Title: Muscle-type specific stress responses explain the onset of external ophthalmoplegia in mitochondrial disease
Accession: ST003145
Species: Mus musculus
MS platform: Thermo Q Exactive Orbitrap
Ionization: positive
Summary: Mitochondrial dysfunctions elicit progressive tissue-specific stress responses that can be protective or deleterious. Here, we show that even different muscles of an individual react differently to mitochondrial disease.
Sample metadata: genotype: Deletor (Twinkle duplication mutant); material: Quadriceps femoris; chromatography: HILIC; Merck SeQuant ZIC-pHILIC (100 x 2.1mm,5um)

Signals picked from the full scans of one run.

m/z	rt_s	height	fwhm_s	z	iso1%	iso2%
172.116	551	2.3e5	14	-	-	-
548.536	551	1.7e5	8	-	-	-
610.535	551	1.6e5	8	-	-	-
612.533	551	1.5e5	9	-	-	-
334.694	552	2.4e6	9	-	-	-
318.725	552	2.2e6	16	-	-	-
264.756	552	2.1e6	12	-	-	-
316.728	552	1.7e6	15	-	-	-
410.623	552	1.4e6	9	-	-	-
412.621	552	1.2e6	9	-	-	-
121.068	552	1.1e6	4	-	-	-
486.553	552	8.6e5	9	-	-	-
484.556	552	7.5e5	8	-	-	-
414.618	552	6.9e5	8	-	-	-
408.626	552	6.6e5	11	-	-	-
394.655	552	6.2e5	13	-	-	-
266.753	552	5.1e5	12	-	-	-
488.551	552	5.0e5	9	-	-	-
362.715	552	4.7e5	15	-	-	-
241.829	552	3.5e5	6	-	-	-
560.486	552	3.4e5	8	-	-	-
360.717	552	3.4e5	14	-	-	-
482.558	552	3.3e5	10	-	-	-
436.647	552	3.0e5	15	-	-	-
239.832	552	2.9e5	7	-	-	-
562.483	552	2.6e5	9	-	-	-
564.625	552	2.6e5	15	-	-	-
466.590	552	2.6e5	13	-	-	-
490.548	552	2.3e5	9	-	-	-
558.489	552	2.3e5	8	-	-	-
192.821	552	2.0e5	13	-	-	-
586.509	552	1.8e5	7	-	-	-
217.911	552	1.8e5	10	-	-	-
218.903	552	1.8e5	6	-	-	-
470.584	552	1.6e5	9	-	-	-
315.761	552	1.6e5	8	-	-	-
574.559	552	1.5e5	13	-	-	-
243.826	552	1.4e5	6	-	-	-
288.782	554	5.4e5	19	-	-	-
386.240	554	5.3e5	15	-	-	-
204.123	554	5.2e5	7	-	-	-
538.601	554	3.4e5	12	-	-	-
502.624	554	2.7e5	15	-	-	-
248.787	554	2.6e5	15	-	-	-
396.652	554	2.6e5	13	-	-	-
472.606	554	2.3e5	13	-	-	-
342.683	554	2.1e5	8	-	-	-
454.639	554	1.7e5	12	-	-	-
636.414	554	1.5e5	5	-	-	-
131.082	555	1.5e5	8	-	-	-
167.049	556	1.9e6	9	-	-	-
205.004	556	6.7e5	6	-	-	-
178.107	556	5.3e5	9	-	-	-
540.837	556	5.1e5	5	-	-	-
119.090	556	4.5e5	12	-	-	-
322.720	556	2.9e5	14	-	-	-
139.123	556	2.8e5	15	-	-	-
466.904	557	1.4e6	6	-	-	-
464.907	557	1.2e6	5	-	-	-
203.223	557	7.9e5	26	-	-	-
214.091	557	7.5e5	17	-	-	-
538.839	557	4.3e5	5	-	-	-
542.834	557	2.7e5	5	-	-	-
392.971	558	2.7e6	7	-	-	-
60.281	558	1.3e6	6	-	-	-
96.068	559	3.0e6	6	-	-	-
234.840	559	1.7e6	8	-	-	-
476.744	559	1.5e6	7	-	-	-
278.830	559	1.5e6	8	-	-	-
414.744	559	1.4e6	6	-	-	-
490.930	559	1.4e6	6	-	-	-
95.060	559	1.2e6	5	-	-	-
378.786	559	1.1e6	13	-	-	-
124.086	559	1.1e6	5	-	-	-
438.788	559	1.0e6	7	-	-	-
428.930	559	9.0e5	5	-	-	-
492.928	559	8.4e5	6	-	-	-
478.742	559	8.0e5	6	-	-	-
340.830	559	5.9e5	5	-	-	-
140.918	559	4.4e5	6	-	-	-
452.218	561	1.6e6	9	-	-	-
109.076	561	1.4e6	5	-	-	-
238.876	561	5.2e5	7	-	-	-
616.910	562	1.4e6	19	-	-	-
95.060	563	2.1e6	5	-	-	-
418.996	563	1.9e6	16	-	-	-
194.092	563	1.8e6	20	-	-	-
351.158	563	1.4e6	10	-	-	-
180.113	563	1.0e6	20	-	-	-
198.143	563	6.6e5	17	-	-	-
695.075	564	2.0e6	13	1	49	-
258.110	564	1.9e6	10	-	-	-
244.137	564	1.6e6	15	-	-	-
121.567	564	1.6e6	20	-	-	-
282.087	564	1.4e6	14	-	-	-
595.620	564	1.1e6	9	-	-	-
169.117	564	6.3e5	8	-	-	-
66.123	564	5.4e5	8	-	-	-
60.532	564	4.0e5	14	-	-	-
241.232	565	2.7e6	12	-	-	-
